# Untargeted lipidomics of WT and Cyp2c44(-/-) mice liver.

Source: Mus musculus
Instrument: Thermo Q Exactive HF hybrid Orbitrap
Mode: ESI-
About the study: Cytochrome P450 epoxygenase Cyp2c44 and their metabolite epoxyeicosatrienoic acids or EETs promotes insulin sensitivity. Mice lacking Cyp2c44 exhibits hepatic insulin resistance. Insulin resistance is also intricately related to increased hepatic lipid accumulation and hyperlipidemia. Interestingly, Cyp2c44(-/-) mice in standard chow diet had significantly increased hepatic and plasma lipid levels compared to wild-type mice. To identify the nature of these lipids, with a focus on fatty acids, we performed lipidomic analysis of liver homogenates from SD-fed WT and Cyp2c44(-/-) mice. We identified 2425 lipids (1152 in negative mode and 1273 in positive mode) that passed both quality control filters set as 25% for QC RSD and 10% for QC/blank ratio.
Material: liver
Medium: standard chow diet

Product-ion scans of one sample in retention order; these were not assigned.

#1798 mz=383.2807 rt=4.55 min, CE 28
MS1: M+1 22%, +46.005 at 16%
51.0563(6)
57.0349(10)
59.0141(13)
78.9049(6)
87.0089(12)
105.1205(6)
112.9859(14)
157.8807(6)
200.9238(7)
213.1532(16)
213.1785(19)
300.9637(18)
321.2803(11)
337.2744(8)
347.2609(22)
355.2857(9)
365.2707(20)
383.2760(100)

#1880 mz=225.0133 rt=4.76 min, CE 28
57.0347(2)
68.9949(32)
87.0090(3)
112.9860(100)
137.0973(5)
181.0873(4)
181.1242(4)
181.1588(4)

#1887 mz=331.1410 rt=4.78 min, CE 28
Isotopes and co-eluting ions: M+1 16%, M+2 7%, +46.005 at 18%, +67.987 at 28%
57.0346(46)
57.0840(28)
59.0139(71)
73.0290(36)
87.0088(70)
97.0660(31)
99.0453(70)
112.9856(100)
121.0670(33)
152.9578(30)
228.9287(32)
230.1860(35)
285.1342(39)
331.1388(86)

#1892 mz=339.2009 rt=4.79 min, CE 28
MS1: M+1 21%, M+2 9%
183.0124(4)
213.0909(2)
300.9666(1)
339.2007(100)

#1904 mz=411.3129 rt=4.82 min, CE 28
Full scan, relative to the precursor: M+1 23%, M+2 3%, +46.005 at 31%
59.0142(67)
68.9953(38)
71.0133(29)
79.9290(33)
87.0089(45)
112.9861(100)
120.9062(40)
300.9797(44)
325.2745(46)
349.3128(90)
365.3073(76)
375.2921(64)
393.3019(60)

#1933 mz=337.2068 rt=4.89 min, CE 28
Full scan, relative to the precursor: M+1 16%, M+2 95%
96.9605(10)
99.9255(1)
116.9289(1)
215.0626(1)
300.9637(1)
337.2063(100)

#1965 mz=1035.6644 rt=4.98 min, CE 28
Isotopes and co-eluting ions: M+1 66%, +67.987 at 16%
213.0711(4)
242.0802(2)
255.2332(100)
256.2369(6)
480.3098(37)
481.3142(2)
540.3314(36)
541.3358(3)

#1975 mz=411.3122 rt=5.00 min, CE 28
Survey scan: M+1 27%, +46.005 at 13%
57.0349(41)
59.0141(61)
73.0289(16)
75.9351(9)
87.0089(18)
94.1304(12)
112.9860(11)
113.0611(35)
216.2054(23)
297.2438(100)
311.2604(15)
325.2739(11)
351.2917(11)
353.2702(33)
393.2999(19)

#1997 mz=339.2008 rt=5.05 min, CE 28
60.0597(1)
184.0197(2)
295.2662(1)
300.9460(1)
300.9784(2)
318.3192(1)
321.2424(1)
339.2008(100)

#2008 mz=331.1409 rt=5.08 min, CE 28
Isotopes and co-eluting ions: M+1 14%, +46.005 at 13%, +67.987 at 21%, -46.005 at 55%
57.0347(50)
59.0142(81)
87.0090(96)
97.0662(45)
99.0457(33)
112.0137(29)
112.9862(95)
119.1056(28)
139.0765(35)
275.0971(32)
300.9729(37)
331.1396(100)

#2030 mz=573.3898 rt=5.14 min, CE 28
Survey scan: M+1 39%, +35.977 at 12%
61.9882(3)
112.9859(7)
242.0786(2)
288.2931(100)
289.2962(6)
300.9646(2)
513.3691(42)
514.3759(3)
573.3842(8)

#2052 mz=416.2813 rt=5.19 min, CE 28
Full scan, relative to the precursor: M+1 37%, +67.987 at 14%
51.9362(35)
87.0088(52)
99.0273(43)
112.9863(66)
208.8846(33)
300.9614(100)
370.2899(37)

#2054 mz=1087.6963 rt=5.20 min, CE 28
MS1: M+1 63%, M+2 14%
242.0798(3)
281.2490(100)
282.2520(5)
300.9841(2)
506.3257(40)
507.3288(2)
566.2475(2)
566.3470(36)
567.3486(3)

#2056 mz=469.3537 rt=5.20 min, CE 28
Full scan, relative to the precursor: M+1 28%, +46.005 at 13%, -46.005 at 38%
57.0349(29)
59.0141(32)
73.0291(18)
87.0090(19)
97.0659(10)
99.0456(100)
112.9859(18)
113.0609(12)
119.8758(9)
234.8001(9)
266.7956(9)
281.2462(11)
297.2436(26)
298.2493(9)
300.9677(11)
311.2597(45)
339.2908(24)
353.3084(9)
355.2847(9)
395.3180(15)
409.3329(18)
411.3081(9)

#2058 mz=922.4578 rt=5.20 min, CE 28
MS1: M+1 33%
78.9586(12)
85.0291(3)
99.0456(4)
101.0244(4)
107.0503(5)
112.9861(5)
123.0818(12)
140.0119(9)
196.0381(14)
212.9484(17)
255.2334(100)
256.2358(5)
296.2336(4)
300.9698(10)
452.2792(40)
675.0522(4)
922.4597(7)

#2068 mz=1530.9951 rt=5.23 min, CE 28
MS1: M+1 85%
224.0697(9)
242.0801(2)
255.2332(100)
256.2363(4)
480.3100(70)
481.3137(4)
540.3316(57)
541.3337(3)

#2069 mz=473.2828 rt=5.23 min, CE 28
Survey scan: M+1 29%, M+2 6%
205.1598(1)
457.2498(1)
473.2832(100)

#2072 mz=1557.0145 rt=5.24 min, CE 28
151.4892(4)
217.3072(6)
224.0695(8)
255.2329(100)
270.9455(3)
272.0461(4)
281.2495(75)
300.9592(5)
480.3106(69)
506.3239(36)
540.3324(62)
541.3337(6)
566.3475(34)
604.4191(4)

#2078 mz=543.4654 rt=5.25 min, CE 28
78.9587(5)
213.0335(4)
224.0696(6)
225.0730(4)
226.0745(5)
255.2334(41)
256.2367(85)
257.2395(53)
258.2420(35)
300.9711(3)
481.3138(17)
482.3168(18)
483.3188(100)
484.3235(5)

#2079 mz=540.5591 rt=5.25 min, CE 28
78.9587(3)
224.0697(9)
255.2334(100)
256.2368(7)
480.3102(62)
481.3146(11)

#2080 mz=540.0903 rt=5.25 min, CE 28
78.9586(3)
224.0696(9)
255.2333(100)
480.3102(69)

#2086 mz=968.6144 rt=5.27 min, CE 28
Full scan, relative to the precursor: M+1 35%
473.2832(100)
474.2868(9)

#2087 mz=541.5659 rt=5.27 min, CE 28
78.9587(4)
152.9962(2)
168.0434(3)
213.1759(2)
224.0696(11)
225.0730(4)
242.0798(3)
255.2334(61)
256.2368(100)
257.2399(4)
480.3113(9)
481.3138(97)
482.3169(10)

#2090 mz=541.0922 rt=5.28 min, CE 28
78.9587(4)
224.0698(10)
242.0807(2)
255.2333(100)
256.2367(29)
480.3104(70)
481.3141(29)

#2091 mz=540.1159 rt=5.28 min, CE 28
78.9588(3)
224.0699(9)
255.2333(100)
480.3102(71)
481.3176(3)

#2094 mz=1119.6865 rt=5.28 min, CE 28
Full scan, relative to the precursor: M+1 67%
78.9586(4)
101.0246(39)
128.9593(4)
168.0422(3)
207.9218(2)
217.1388(3)
224.0689(9)
242.0807(2)
255.2333(100)
256.2371(3)
291.3446(3)
300.9476(8)
300.9893(5)
473.2812(5)
480.3100(70)
481.3127(4)
540.3317(40)
541.3347(3)
564.3324(26)
624.3528(28)
625.3533(4)
948.7258(3)

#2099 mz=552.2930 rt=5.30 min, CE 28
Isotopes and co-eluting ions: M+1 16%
73.0288(4)
78.9589(2)
117.0197(9)
140.0121(3)
196.0385(10)
255.2334(100)
256.2365(6)
300.9499(2)
300.9866(2)
452.2790(55)
453.2823(4)
552.2960(6)

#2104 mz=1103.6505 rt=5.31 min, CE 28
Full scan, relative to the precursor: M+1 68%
112.9860(100)
146.0957(4)
158.1135(4)
160.1516(5)
255.2324(13)
473.2813(14)
480.3104(5)
540.3348(6)
606.5916(5)
608.3215(10)
799.0522(6)

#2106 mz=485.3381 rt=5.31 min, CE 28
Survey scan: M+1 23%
59.0141(3)
112.9857(2)
288.2932(100)
289.2965(7)
300.9564(3)
485.3336(28)

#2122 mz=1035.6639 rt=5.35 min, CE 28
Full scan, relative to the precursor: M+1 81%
225.0187(4)
255.2332(100)
256.2372(7)
268.7889(4)
300.9479(15)
300.9894(10)
452.2797(29)
480.3105(46)
480.8633(5)
481.3126(8)
540.3322(27)

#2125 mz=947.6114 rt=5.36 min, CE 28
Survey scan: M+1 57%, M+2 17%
78.9587(3)
196.0383(9)
214.0493(3)
255.2333(100)
256.2365(5)
452.2789(77)
453.2817(6)

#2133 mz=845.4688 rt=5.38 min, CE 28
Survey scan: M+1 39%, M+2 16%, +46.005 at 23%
98.0074(17)
123.0025(24)
124.0102(15)
125.0182(85)
138.9976(26)
141.0130(31)
165.9846(18)
169.0078(40)
170.9690(15)
248.0200(29)
255.2340(16)
264.0150(35)
280.0102(14)
292.0107(28)
301.0659(24)
399.0952(31)
415.0909(22)
427.0913(63)
443.0863(43)
471.0807(100)
530.1541(43)
727.3306(15)

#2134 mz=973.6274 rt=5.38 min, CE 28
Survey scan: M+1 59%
78.9587(3)
140.0124(2)
196.0382(10)
255.2333(100)
256.2363(6)
452.2789(78)
453.2819(6)
973.6231(2)

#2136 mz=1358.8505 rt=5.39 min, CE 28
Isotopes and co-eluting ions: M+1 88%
134.8771(3)
196.0375(9)
226.9787(3)
255.2334(91)
256.2378(6)
300.9741(3)
452.2790(100)
452.3520(5)
453.2818(5)
726.9327(3)
839.4527(3)
1256.9052(3)

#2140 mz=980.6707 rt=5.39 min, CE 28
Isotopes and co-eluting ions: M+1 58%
78.9586(3)
140.0123(2)
196.0383(10)
214.0493(2)
255.2332(100)
256.2367(6)
452.2789(82)
453.2820(7)
980.6718(3)

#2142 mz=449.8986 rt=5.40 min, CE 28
57.0347(40)
59.0141(39)
61.9882(82)
64.8836(39)
300.9545(100)
300.9925(38)

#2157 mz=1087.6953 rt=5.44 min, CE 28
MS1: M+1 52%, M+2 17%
78.9586(3)
224.0695(8)
242.0802(2)
281.2491(100)
282.2523(5)
506.3258(70)
507.3294(6)
566.3465(46)
567.3499(5)

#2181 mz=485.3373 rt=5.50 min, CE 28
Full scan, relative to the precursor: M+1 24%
78.9586(4)
140.0124(3)
196.0383(10)
288.2931(100)
289.2964(7)
485.3368(38)

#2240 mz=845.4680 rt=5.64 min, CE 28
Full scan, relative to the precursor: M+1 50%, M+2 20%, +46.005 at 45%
61.9880(34)
112.9859(25)
123.0024(30)
125.0182(91)
138.9971(24)
141.0128(46)
165.9842(28)
169.0078(38)
170.9692(26)
248.0192(45)
255.2334(41)
264.0160(56)
280.0095(24)
292.0101(43)
399.0955(40)
415.0885(28)
427.0914(86)
443.0844(67)
471.0803(100)
530.1553(39)
699.3262(26)
727.3170(41)

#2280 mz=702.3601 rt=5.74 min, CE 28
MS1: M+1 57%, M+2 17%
61.9882(4)
84.9387(3)
99.9262(50)
100.9339(20)
115.9211(11)
116.9289(28)
127.9576(2)
135.0821(6)
224.0690(2)
255.2334(32)
281.2495(2)
383.1335(4)
401.1434(100)
402.1451(9)
480.3107(11)
642.3781(12)

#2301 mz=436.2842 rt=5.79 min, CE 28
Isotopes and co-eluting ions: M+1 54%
61.9883(2)
78.9587(29)
99.9258(1)
122.0018(2)
140.0122(20)
152.9960(3)
181.0505(3)
196.0383(35)
216.9765(1)
239.2383(22)
255.2332(6)
375.2316(4)
436.2840(100)

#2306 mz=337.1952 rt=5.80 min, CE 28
56.0870(81)
61.9881(100)
71.8971(85)
74.0729(87)
87.9490(86)
101.0245(98)
293.2870(98)

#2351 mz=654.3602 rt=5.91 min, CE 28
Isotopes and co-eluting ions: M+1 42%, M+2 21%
57.0348(3)
59.0139(3)
61.9882(9)
84.9386(4)
87.0088(2)
99.9261(30)
100.9337(14)
115.9212(7)
116.9289(41)
255.2338(7)
256.2364(3)
300.9748(2)
308.0723(2)
333.1545(2)
341.1198(2)
359.1316(5)
373.1111(3)
377.1432(100)
378.1466(9)

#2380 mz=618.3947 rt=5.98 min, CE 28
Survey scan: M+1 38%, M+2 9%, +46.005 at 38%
57.9759(11)
61.9882(2)
98.0073(17)
113.0184(5)
124.0103(70)
125.0182(60)
140.0053(40)
141.0132(30)
217.0441(4)
255.2334(4)
259.0912(29)
275.0862(100)
276.0896(6)
283.2654(3)
303.0816(21)
362.1551(6)

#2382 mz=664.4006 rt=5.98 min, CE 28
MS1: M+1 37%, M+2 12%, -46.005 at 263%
57.9759(8)
61.9882(5)
98.0073(11)
112.9862(2)
113.0183(4)
124.0103(52)
125.0182(48)
140.0052(32)
141.0131(23)
213.0818(3)
217.0448(2)
255.2328(5)
259.0913(23)
275.0863(100)
276.0901(5)
283.2646(2)
300.9673(3)
303.0815(27)
362.1558(18)

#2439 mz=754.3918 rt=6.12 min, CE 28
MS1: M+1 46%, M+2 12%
57.0348(3)
59.0142(4)
78.9585(3)
84.9385(3)
87.0090(3)
99.0454(3)
99.9261(47)
100.9339(42)
115.9210(21)
116.9289(22)
142.9444(2)
152.9963(3)
171.1028(6)
214.9570(3)
255.2331(8)
283.2663(11)
327.2316(7)
409.1494(4)
423.1255(2)
427.1587(100)
428.1602(14)

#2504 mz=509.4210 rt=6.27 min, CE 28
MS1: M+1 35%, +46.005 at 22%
78.9588(6)
152.9963(2)
168.0435(2)
224.0697(9)
225.0734(4)
283.2650(44)
284.2684(100)
285.2714(4)
509.4198(5)

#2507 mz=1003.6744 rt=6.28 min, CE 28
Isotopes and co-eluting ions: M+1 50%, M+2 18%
214.0493(2)
283.2647(100)
284.2683(6)
480.3100(61)
481.3126(5)
1003.6750(2)

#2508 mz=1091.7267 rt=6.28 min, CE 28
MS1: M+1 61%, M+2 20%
78.9586(2)
224.0696(9)
242.0803(2)
283.2647(100)
284.2682(6)
508.3414(72)
509.3463(6)
568.3621(52)
569.3656(5)

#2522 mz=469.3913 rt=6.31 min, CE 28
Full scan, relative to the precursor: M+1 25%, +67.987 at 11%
57.0348(14)
59.0141(13)
73.0288(6)
85.0296(9)
87.0088(6)
99.0451(4)
113.0612(3)
211.1701(6)
255.2333(14)
300.9426(5)
300.9858(6)
339.2913(26)
353.3071(9)
381.3385(62)
382.3423(6)
395.3535(15)
407.3907(10)
421.3688(3)
423.3854(15)
433.3695(3)
451.3816(13)
469.3956(100)

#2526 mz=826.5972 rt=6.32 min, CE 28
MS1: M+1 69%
59.0141(3)
78.9588(4)
168.0433(2)
224.0696(9)
242.0798(2)
255.2335(8)
259.2436(8)
283.2648(100)
284.2684(7)
303.2338(93)
304.2375(7)
508.3415(86)
509.3452(7)
826.6014(8)

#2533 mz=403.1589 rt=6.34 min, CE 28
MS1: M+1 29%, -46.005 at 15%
57.0347(3)
59.0141(4)
84.9387(5)
87.0089(4)
97.0295(2)
97.0659(3)
99.9262(80)
100.9339(31)
113.0610(2)
115.9210(18)
116.9289(52)
117.9287(2)
127.9572(4)
235.0060(3)
253.0181(4)
256.2353(2)
266.0246(2)
292.0400(3)
300.9609(2)
385.1476(8)
399.1266(3)
403.1574(100)

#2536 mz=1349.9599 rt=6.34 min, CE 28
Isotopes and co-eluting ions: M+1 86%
108.1321(3)
197.2017(3)
216.8674(3)
224.0683(7)
259.2426(3)
283.2306(5)
283.2647(100)
284.2685(5)
303.2338(47)
304.2382(4)
508.3418(64)
826.6049(56)
827.5997(8)

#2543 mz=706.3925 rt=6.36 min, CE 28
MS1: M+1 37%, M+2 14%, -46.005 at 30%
59.0141(4)
84.9384(3)
87.0088(3)
99.0454(3)
99.9262(55)
100.9338(24)
115.9210(13)
116.9289(31)
127.9575(3)
213.0506(5)
253.0174(3)
255.2328(2)
283.2645(7)
292.0416(2)
300.9535(3)
303.2324(5)
304.2364(3)
367.1353(3)
385.1472(6)
399.1260(3)
403.1589(100)
404.1617(14)

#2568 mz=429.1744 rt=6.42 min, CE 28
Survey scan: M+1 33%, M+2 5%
57.0348(2)
59.0140(3)
84.9387(6)
87.0090(4)
99.9261(74)
100.9263(4)
100.9338(23)
115.9211(12)
116.9289(52)
117.9291(2)
255.2331(2)
281.0494(2)
294.0555(2)
393.1520(3)
411.1615(4)
425.1414(5)
429.1740(100)

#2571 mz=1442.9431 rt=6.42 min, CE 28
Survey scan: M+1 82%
196.0373(7)
283.2646(95)
284.2665(5)
300.9793(3)
480.3099(100)
481.3107(7)
1438.9491(2)

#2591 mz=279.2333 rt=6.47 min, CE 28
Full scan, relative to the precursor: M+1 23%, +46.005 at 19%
279.1602(1)
279.2334(100)
279.2903(1)
279.3051(1)

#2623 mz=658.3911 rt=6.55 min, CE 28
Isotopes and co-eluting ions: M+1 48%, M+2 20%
61.9882(2)
84.9386(4)
99.9262(24)
100.9339(11)
115.9212(5)
116.9289(35)
283.2653(6)
317.1581(2)
335.1705(3)
361.1492(3)
379.1591(100)
380.1609(11)

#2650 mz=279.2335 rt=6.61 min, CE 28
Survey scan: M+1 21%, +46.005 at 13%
215.8788(1)
279.2334(100)

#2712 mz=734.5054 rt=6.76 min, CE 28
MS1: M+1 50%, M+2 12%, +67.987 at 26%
57.0348(3)
61.9883(18)
84.0218(4)
112.9862(9)
144.0172(3)
158.9756(4)
183.1026(4)
221.1188(7)
283.2649(12)
284.2677(4)
285.7338(3)
300.9633(5)
352.1096(3)
448.3217(3)
674.4449(5)
734.5047(100)

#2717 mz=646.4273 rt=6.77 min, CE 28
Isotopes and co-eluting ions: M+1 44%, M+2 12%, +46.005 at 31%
57.9760(11)
59.0142(2)
61.9882(12)
98.0073(20)
111.0025(2)
112.9855(3)
113.0181(5)
124.0104(65)
125.0182(59)
140.0054(38)
141.0132(27)
217.0437(4)
255.2328(4)
259.0915(32)
275.0864(100)
276.0890(6)
283.2645(12)
300.9471(4)
300.9882(3)
303.0817(23)
362.1551(6)

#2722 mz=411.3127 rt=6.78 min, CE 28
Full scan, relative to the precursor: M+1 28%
255.2333(100)
256.2370(5)
393.3382(3)

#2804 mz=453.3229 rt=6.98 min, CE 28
59.0142(6)
83.0495(2)
87.0086(3)
213.0284(7)
213.0529(4)
255.2354(10)
300.9604(6)
391.3957(62)
392.3999(4)
407.3929(3)
435.3851(100)
436.3912(8)
